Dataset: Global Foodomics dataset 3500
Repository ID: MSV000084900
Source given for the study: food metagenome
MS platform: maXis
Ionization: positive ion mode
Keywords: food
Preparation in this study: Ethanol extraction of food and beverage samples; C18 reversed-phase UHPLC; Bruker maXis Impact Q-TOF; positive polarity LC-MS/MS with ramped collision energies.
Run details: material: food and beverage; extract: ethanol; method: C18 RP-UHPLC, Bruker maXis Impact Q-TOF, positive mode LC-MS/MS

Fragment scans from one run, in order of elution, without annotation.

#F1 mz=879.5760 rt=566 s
133.0870 60
177.1136 32
183.1761 41
199.1708 45
227.2022 999
228.2064 152
255.2336 47
879.5722 32

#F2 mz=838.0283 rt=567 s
133.0862 40
183.1754 24
184.0753 48
199.1720 30
227.2023 702
228.2062 119
255.2344 35
838.0267 999

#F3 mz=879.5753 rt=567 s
89.0616 31
133.0863 64
183.1757 30
199.1707 48
227.2023 999
228.2048 142
255.2332 69

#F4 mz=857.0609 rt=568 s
133.0871 53
183.1759 33
199.1717 47
227.2027 999
228.2057 147
255.2347 57

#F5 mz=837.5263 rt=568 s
133.0870 22
184.0744 20
199.1700 25
227.2024 534
228.2054 93
255.2333 26
837.5244 999

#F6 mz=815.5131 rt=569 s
133.0875 25
183.1763 23
184.0746 260
185.0771 18
199.1711 18
227.2023 577
228.2059 96
627.5381 19
628.5456 17
815.5106 999

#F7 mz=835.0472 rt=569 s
133.0869 54
183.1764 38
184.0745 55
199.1711 51
227.2026 999
228.2054 135
255.2334 69

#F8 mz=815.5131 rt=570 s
133.0860 18
183.1769 23
184.0747 204
185.0779 15
199.1700 23
227.2023 501
228.2065 83
255.2355 25
627.5378 23
815.5106 999

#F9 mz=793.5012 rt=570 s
133.0873 25
183.1752 26
184.0745 237
199.1718 23
227.2022 568
228.2064 87
793.4970 999

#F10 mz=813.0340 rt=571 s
133.0871 60
183.1753 45
184.0743 520
199.1709 50
227.2026 999
228.2061 156
255.2334 65
627.5400 67

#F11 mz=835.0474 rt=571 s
89.0608 43
133.0866 71
171.1390 36
177.1130 45
183.1760 38
184.0747 103
199.1705 64
227.2023 999
228.2051 175
255.2354 81
283.2660 51

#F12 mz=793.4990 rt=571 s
133.0869 19
183.1751 17
184.0748 197
199.1717 19
227.2025 483
228.2054 77
255.2341 29
793.4977 999

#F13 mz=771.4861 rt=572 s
133.0875 17
164.0078 25
183.1763 20
184.0745 236
199.1705 24
227.2018 509
228.2057 89
255.2332 25
631.5096 15
729.4889 37
730.4916 20
771.4846 999

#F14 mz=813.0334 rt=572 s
133.0857 46
171.1393 33
183.1763 43
184.0747 656
185.0778 46
199.1705 58
227.2025 999
228.2062 157
255.2333 66
283.2635 34
341.3095 37
627.5399 91
628.5460 42
810.6018 32

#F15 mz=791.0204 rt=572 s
133.0874 59
183.1757 44
184.0748 692
185.0772 73
199.1707 36
227.2025 999
228.2054 159
255.2322 77
605.5529 40

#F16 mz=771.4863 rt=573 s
120.9667 14
133.0868 20
164.0084 19
183.1765 21
184.0745 187
185.0773 14
199.1722 22
227.2026 432
228.2059 81
255.2331 25
631.5146 17
729.4891 34
730.4935 15
771.4846 999

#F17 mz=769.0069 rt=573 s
133.0868 39
164.0082 33
183.1754 54
184.0748 472
185.0774 45
199.1708 67
227.2020 999
228.2055 168
255.2344 46
625.5232 63
729.4886 49

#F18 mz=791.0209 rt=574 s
133.0865 47
171.1398 42
183.1759 35
184.0744 999
185.0784 100
199.1706 53
227.2025 834
228.2046 107
255.2340 70
283.2653 34
603.5400 31
605.5532 45
787.6050 32
788.6237 32

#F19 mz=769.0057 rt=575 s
133.0880 46
164.0093 45
183.1756 62
184.0745 775
185.0779 54
199.1705 47
227.2025 999
228.2058 167
255.2339 75
625.5225 79
626.5273 43
627.5409 45
729.4934 59
766.5751 35

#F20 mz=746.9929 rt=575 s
184.0744 481
203.1814 97
227.2022 453
228.2052 71
292.3016 72
305.2852 64
361.2768 999
362.2804 163
387.2928 171
390.2788 227
602.5269 151
603.5376 260
604.5409 102
609.5290 159

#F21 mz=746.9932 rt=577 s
133.1021 59
184.0746 564
203.1810 91
227.2026 294
292.3028 66
361.2766 999
362.2787 174
387.2921 185
390.2810 246
602.5286 184
603.5365 276
604.5420 109
605.5565 62
609.5262 136

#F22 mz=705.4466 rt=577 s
184.0748 999
185.0784 62
227.2022 200
339.2927 185
340.2964 60
364.2646 36
705.4451 533

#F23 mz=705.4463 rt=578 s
184.0745 999
185.0778 63
227.2027 158
339.2915 233
340.2959 59
364.2648 31
705.4440 501

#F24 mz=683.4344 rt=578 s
100.1118 21
109.1018 18
183.1723 32
227.2030 429
228.2057 55
243.1249 17
255.2333 20
364.3572 21
381.3854 99
382.3840 24
645.6341 132
646.6381 52
680.4058 19
683.4314 999

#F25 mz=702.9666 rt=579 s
184.0747 999
185.0773 57
227.2024 147
228.2036 31
279.2720 36
339.2913 277
340.2975 63
364.2635 31

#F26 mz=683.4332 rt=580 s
133.0888 25
171.1416 20
183.1763 35
199.1713 29
227.2012 361
228.2065 59
255.2361 26
283.2650 17
364.3618 20
381.3875 245
382.3946 58
645.6345 159
646.6321 51
683.4308 999

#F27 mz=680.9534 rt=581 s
133.0867 57
171.1426 101
183.1726 57
199.1689 74
227.2026 999
228.2029 175
337.1046 65
381.3918 173
645.6329 136
646.6363 119
678.0814 126
678.4183 215
678.4821 53
678.7593 94

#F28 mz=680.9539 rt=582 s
171.1388 200
184.0699 125
227.2029 999
228.2059 330
255.2338 182
283.2632 185
381.3807 153
678.0814 399
678.4152 435
678.7625 315
679.0842 144

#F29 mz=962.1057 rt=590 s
89.0612 23
133.0859 41
177.1143 19
227.2023 237
228.2057 40
255.2347 229
256.2368 60
874.0529 17
874.5462 20
939.5953 20
959.1271 38
959.6334 42
960.1251 34
962.1086 999

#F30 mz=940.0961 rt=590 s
133.0856 25
199.1729 16
227.2021 314
228.2060 52
255.2338 294
256.2378 65
283.2643 27
852.5488 15
928.5986 14
937.1115 42
937.6077 38
938.0961 22
938.5767 42
940.0927 999

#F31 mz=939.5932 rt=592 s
133.0866 33
183.1747 14
199.1697 19
227.2019 269
228.2063 44
255.2344 260
256.2364 48
283.2672 17
852.0419 24
929.1019 15
936.6002 14
937.1161 37
937.6113 37
939.5927 999

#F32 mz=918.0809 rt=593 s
89.0613 14
133.0859 30
183.1741 11
199.1708 12
227.2022 262
228.2057 35
255.2337 264
256.2365 48
283.2708 15
915.0978 22
915.6026 43
916.0944 14
916.5749 16
918.0809 999

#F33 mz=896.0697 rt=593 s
133.0874 27
177.1141 12
183.1731 13
199.1690 14
227.2020 276
228.2053 37
255.2333 275
256.2374 47
481.2645 15
893.0878 21
893.5858 26
894.0468 14
894.5507 34
896.0679 999

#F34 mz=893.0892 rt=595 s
89.0613 57
133.0869 91
177.1144 54
199.1719 109
227.2019 932
228.2061 139
255.2338 999
256.2366 165
283.2638 88
284.2676 43
807.5157 163
808.0167 106
808.5168 60
893.0901 95

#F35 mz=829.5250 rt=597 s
89.0604 15
133.0859 28
171.1405 15
177.1130 16
183.1754 13
184.0747 74
227.2018 260
228.2054 37
255.2335 283
256.2365 48
437.2360 11
827.5171 17
828.0094 12
829.5262 999

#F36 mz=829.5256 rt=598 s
133.0873 14
183.1756 13
184.0746 45
199.1686 10
227.2018 231
228.2049 36
255.2341 212
256.2370 43
283.2677 13
393.2132 8
437.2388 10
827.0437 14
827.5248 10
829.5257 999

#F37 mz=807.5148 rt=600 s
146.9822 68
184.0743 266
227.2024 210
228.2053 50
255.2337 223
256.2373 46
283.2661 22
621.4904 80
622.4907 45
745.4818 61
746.4865 37
804.5548 86
805.5591 49
807.5116 999

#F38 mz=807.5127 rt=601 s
146.9828 90
184.0745 294
227.2025 187
228.2063 33
255.2337 200
256.2363 48
599.5093 26
621.4891 134
622.4917 55
745.4825 84
746.4850 50
804.5559 126
805.5594 74
807.5118 999

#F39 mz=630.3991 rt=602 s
199.1704 71
227.2016 408
228.1971 48
255.2329 67
627.5363 66
630.3989 999

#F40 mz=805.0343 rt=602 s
146.9826 448
184.0744 999
199.1698 76
227.2022 741
228.2049 174
255.2331 772
256.2361 128
599.5079 145
621.4895 714
622.4929 261
623.4961 85
745.4811 557
746.4873 235
747.4912 74

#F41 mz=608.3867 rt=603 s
199.1711 41
227.2024 233
228.2012 29
255.2371 31
557.3752 11
608.3855 999

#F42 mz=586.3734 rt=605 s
199.1709 9
227.2024 196
228.2074 14
558.0160 22
586.3731 999

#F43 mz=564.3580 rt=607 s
227.2021 113
228.2021 20
281.2961 19
282.2817 26
309.3275 16
310.3124 41
561.4107 19
564.3598 999

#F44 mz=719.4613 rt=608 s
184.0744 999
185.0775 57
227.2030 31
719.4587 320

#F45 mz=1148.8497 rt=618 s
146.9823 58
184.0745 999
185.0780 45
597.4932 90
598.4905 37
721.4833 166
722.4870 86
758.5745 492
759.5782 220
760.5790 60
780.5561 709
781.5605 308
782.5643 87

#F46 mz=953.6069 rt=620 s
133.0871 47
177.1118 14
184.0724 37
227.2018 235
228.2069 31
255.2346 163
256.2337 37
283.2656 270
284.2690 62
481.2711 18
943.1228 14
951.1283 31
951.6246 34
953.6076 999

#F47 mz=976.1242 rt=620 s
133.0864 52
184.0735 87
199.1692 29
227.2017 262
228.2042 54
255.2333 143
256.2356 34
283.2653 288
284.2681 68
758.5767 40
973.1411 30
973.6483 59
974.1541 31
976.1218 999

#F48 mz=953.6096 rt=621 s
89.0584 22
133.0862 49
184.0731 25
199.1720 26
227.2022 272
228.2073 31
255.2332 142
256.2371 26
283.2661 213
284.2687 60
311.2911 21
951.1318 40
951.6279 55
953.6088 999

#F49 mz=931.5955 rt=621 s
133.0872 26
184.0761 32
227.2023 194
228.2066 25
255.2343 186
256.2380 32
283.2657 224
284.2689 52
311.2980 17
481.2570 13
780.5438 12
929.1097 29
929.6154 38
931.5958 999

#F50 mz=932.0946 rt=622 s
133.0873 29
184.0762 32
199.1694 22
227.2017 172
228.2058 33
255.2329 130
256.2370 33
283.2654 196
284.2691 44
311.2952 16
929.6180 31
930.1170 22
930.5853 21
932.0959 999

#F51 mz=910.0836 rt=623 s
133.0866 19
227.2021 202
228.2049 27
255.2335 133
256.2354 24
283.0219 32
283.2646 210
284.2684 49
311.2973 18
899.0914 16
907.0972 18
907.6050 33
908.1016 18
910.0837 999

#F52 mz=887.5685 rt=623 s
133.0878 24
177.1115 19
184.0760 53
227.2011 210
228.2046 37
255.2338 184
256.2374 26
283.2647 200
284.2705 39
341.3101 36
627.5419 67
628.5435 35
885.5847 35
887.5669 999

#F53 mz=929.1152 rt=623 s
89.0620 104
133.0869 187
184.0751 744
199.1735 89
227.2024 959
228.2038 114
255.2324 517
283.2650 999
284.2699 219
305.9832 151
758.5735 357
759.5817 151
780.5544 177
929.1148 128

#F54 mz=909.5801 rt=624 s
89.0609 18
133.0875 24
199.1708 19
227.2021 218
228.2060 25
255.2329 138
256.2376 29
283.0222 33
283.2645 209
284.2703 57
481.2767 14
907.1037 30
907.5919 29
909.5810 999

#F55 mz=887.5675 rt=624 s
133.0854 20
184.0742 26
227.2018 224
228.2057 31
255.2329 130
256.2370 33
283.2649 213
284.2684 55
627.5371 54
628.5375 20
758.5757 21
885.0898 23
885.5709 19
887.5680 999

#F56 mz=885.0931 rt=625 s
133.0871 77
184.0739 146
227.2021 875
228.2055 153
255.2334 605
256.2372 126
283.2650 999
284.2679 184
305.9828 169
306.9824 92
627.5411 167
758.5732 71
881.4839 134
882.4880 114

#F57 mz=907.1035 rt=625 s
133.0860 100
199.1729 93
227.2024 841
228.2064 127
255.2333 537
256.2411 101
283.0213 96
283.2659 999
284.2704 174
311.2931 157
437.2501 57
481.2630 63
822.0257 56
907.1027 68

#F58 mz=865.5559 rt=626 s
133.0869 20
177.1134 10
183.1749 10
184.0737 39
227.2019 194
228.2078 35
255.2331 127
256.2378 29
283.2654 210
284.2682 54
863.0815 13
863.5369 16
864.0529 13
865.5556 999

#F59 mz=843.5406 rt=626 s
133.0879 21
184.0737 70
227.2018 196
228.2056 36
255.2325 189
256.2388 32
283.2651 230
284.2692 33
311.2961 14
663.4341 13
780.5461 38
841.0557 14
841.5612 25
843.5413 999

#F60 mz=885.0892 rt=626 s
133.0873 151
184.0729 173
199.1681 148
227.2014 992
228.2052 219
255.2344 746
283.2641 999
284.2689 232
305.9817 471
306.9820 219
311.2953 164
627.5403 329
881.4833 214
882.4875 197

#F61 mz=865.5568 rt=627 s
89.0615 14
133.0856 20
184.0750 33
199.1706 19
227.2024 199
228.2042 37
255.2333 113
256.2345 17
283.2650 172
284.2693 39
311.2957 27
627.5408 18
863.5714 15
865.5547 999

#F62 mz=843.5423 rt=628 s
133.0865 16
184.0762 52
199.1676 14
227.2033 185
228.2039 31
255.2344 132
256.2390 22
283.2655 182
284.2659 54
721.4897 14
780.5594 24
841.0703 18
841.5216 14
843.5403 999

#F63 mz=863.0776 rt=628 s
133.0866 204
184.0743 150
199.1691 132
227.2029 842
228.2046 178
255.2341 598
256.2358 97
283.2658 999
283.9984 68
284.2663 170
286.0036 63
311.2947 130
502.3362 77
863.0785 78

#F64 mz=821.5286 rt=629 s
133.0882 13
183.1784 17
184.0743 273
185.0765 12
199.1685 16
227.2020 144
228.2040 23
255.2341 97
256.2367 31
283.2651 190
284.2697 35
311.2979 13
819.5222 13
821.5272 999

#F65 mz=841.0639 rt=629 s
133.0853 171
183.1730 81
184.0745 999
199.1702 133
227.2018 700
228.2066 89
255.2334 527
256.2378 95
283.2644 828
284.2707 139
311.2937 93
393.2120 58
780.5523 72
838.6389 73

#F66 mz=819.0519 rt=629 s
133.0881 98
177.1147 53
183.1752 85
184.0748 999
185.0759 93
199.1707 58
227.2018 695
228.2055 122
239.2356 52
255.2335 482
256.2414 84
283.2641 854
284.2675 193
437.2380 59

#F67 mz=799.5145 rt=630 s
183.1716 25
184.0747 328
227.2024 151
228.2061 39
255.2344 137
283.2659 179
284.2663 40
655.5712 100
656.5712 63
657.5812 29
737.4589 28
796.5336 39
796.6196 44
799.5144 999

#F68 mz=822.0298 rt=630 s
133.0850 28
184.0742 320
185.0779 11
199.1713 14
227.2012 186
228.2063 29
255.2339 111
256.2368 20
283.2659 161
284.2677 50
311.2957 16
819.5247 19
820.5219 15
822.0290 999

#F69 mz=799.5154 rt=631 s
184.0738 239
185.0766 37
227.2023 138
255.2334 137
283.2648 167
284.2672 39
655.5687 106
656.5723 58
737.4581 28
796.5225 32
796.5892 27
796.6304 38
797.5195 24
799.5137 999

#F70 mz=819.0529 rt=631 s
85.1016 69
133.0856 94
184.0747 999
185.0789 124
199.1709 188
227.2011 870
228.2067 112
255.2308 313
256.2398 146
283.2652 811
284.2669 98
311.2984 112
815.5555 65
816.5485 72

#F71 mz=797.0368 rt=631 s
133.0871 66
184.0743 999
185.0773 80
227.2029 355
228.2065 78
255.2333 187
256.2346 53
283.2649 398
284.2682 63
653.5574 119
654.5583 70
655.5729 274
656.5718 97
737.4625 89

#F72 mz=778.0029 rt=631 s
86.0979 93
146.9826 999
184.0746 410
227.2012 68
283.2654 62
465.2380 63
575.5074 466
576.5110 161
597.4891 907
598.4929 263
721.4816 993
722.4839 337
723.4894 51
778.0051 396

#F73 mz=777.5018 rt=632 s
86.0971 69
146.9823 999
184.0745 338
227.2017 59
255.2346 47
283.2655 75
465.2421 66
575.5062 376
576.5123 131
597.4890 752
598.4916 194
721.4814 708
722.4858 223
777.5013 441

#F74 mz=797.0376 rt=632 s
162.9553 51
183.1757 46
184.0738 999
185.0795 47
227.2016 300
255.2319 155
283.2659 327
284.2681 63
311.2946 72
653.5557 190
654.5569 102
655.5667 339
656.5696 175
737.4529 78

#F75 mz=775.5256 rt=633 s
86.0969 82
146.9825 939
184.0739 868
227.2012 195
255.2313 128
283.2652 213
385.2738 98
465.2426 75
575.5067 540
576.5059 63
597.4886 999
598.4920 131
721.4813 950
722.4888 106

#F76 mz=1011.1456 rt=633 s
133.0779 30
171.1385 310
172.1420 27
183.1760 21
199.1691 73
227.2013 588
228.2040 85
255.2322 21
575.3754 28
1008.1596 47
1008.6655 72
1009.1664 79
1009.5984 19
1011.1435 999

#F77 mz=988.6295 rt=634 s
171.1388 190
172.1420 48
183.1751 25
199.1696 74
227.2017 619
228.2058 109
255.2353 19
519.3196 21
986.1436 60
986.6465 125
988.6281 999

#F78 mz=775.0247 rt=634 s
109.1015 51
146.9818 666
184.0742 999
185.0776 80
227.2023 143
255.2333 108
283.2621 209
385.2750 124
387.2946 54
465.2422 61
575.5060 422
597.4895 593
630.5507 92
721.4821 614

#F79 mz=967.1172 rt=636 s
127.1124 25
171.1389 139
172.1458 16
184.0754 17
199.1728 32
200.1743 17
227.2019 364
228.2043 35
619.3991 19
964.1394 31
964.6329 75
965.1313 32
965.6027 22
967.1163 999

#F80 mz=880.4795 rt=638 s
184.0737 38
227.2030 40
289.9868 31
303.9882 61
305.9820 999
306.9832 187
307.9824 51
575.5080 47
878.5601 167
880.4796 482

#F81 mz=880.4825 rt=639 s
227.2016 52
303.9892 67
305.9818 999
306.9843 176
307.9872 65
502.3332 31
575.5068 43
878.5627 250
880.4825 515

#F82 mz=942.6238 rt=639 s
133.0886 57
171.1377 559
172.1410 62
183.1754 61
199.1729 121
227.2026 999
228.2043 211
255.2360 90
531.3588 50
597.4952 41
721.4727 67
780.5568 127
857.5525 47
942.6250 92

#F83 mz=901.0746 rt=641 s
171.1393 154
172.1413 15
183.1768 20
184.0748 20
199.1714 40
227.2014 308
228.2059 74
268.0029 14
325.0023 51
898.0943 32
898.5995 24
899.0728 17
899.5619 16
901.0766 999

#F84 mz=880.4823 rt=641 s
171.1385 53
199.1706 31
227.2008 96
228.2066 38
303.9888 38
305.9823 999
306.9821 190
307.9852 46
478.3301 30
575.5073 47
878.5619 693
880.4818 482

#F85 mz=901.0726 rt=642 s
171.1396 102
172.1439 17
183.1774 27
184.0758 22
199.1709 27
200.1700 18
227.2024 318
228.2049 75
255.2325 27
325.0027 35
531.3589 16
898.0946 18
898.6035 25
901.0768 999

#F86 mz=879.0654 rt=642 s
171.1393 159
199.1713 30
227.2023 336
228.2082 49
283.9975 45
303.9885 53
305.9828 999
306.9832 180
575.5054 81
576.5067 52
875.1104 40
875.6047 32
876.5598 31
879.0616 923

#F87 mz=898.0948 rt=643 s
133.0868 91
171.1391 420
184.0745 94
199.1689 126
227.2013 999
228.2080 157
255.2332 79
321.9572 57
325.0040 73
531.3514 56
895.5594 62
895.6124 207
896.1245 128
898.1036 93

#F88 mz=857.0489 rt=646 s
171.1403 96
184.0760 60
199.1698 39
227.2016 273
228.2042 60
268.0027 72
281.9826 28
283.9991 131
285.9995 31
478.3302 41
502.3347 50
575.4993 88
854.5884 38
857.0505 999

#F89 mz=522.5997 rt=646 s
184.0748 209
522.6001 999

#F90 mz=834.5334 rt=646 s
171.1374 65
183.1783 44
184.0752 256
227.2014 292
228.2017 59
475.2897 63
478.3290 78
502.3310 71
575.5047 87
576.5184 54
649.4117 50
707.4573 66
780.5474 48
834.5341 999

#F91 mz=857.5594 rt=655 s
184.0780 94
227.2018 77
255.2353 50
265.9884 42
268.0052 73
283.2691 92
284.0018 179
311.2969 89
322.0114 48
478.3347 45
575.5037 110
758.5853 43
855.5948 45
857.5560 999
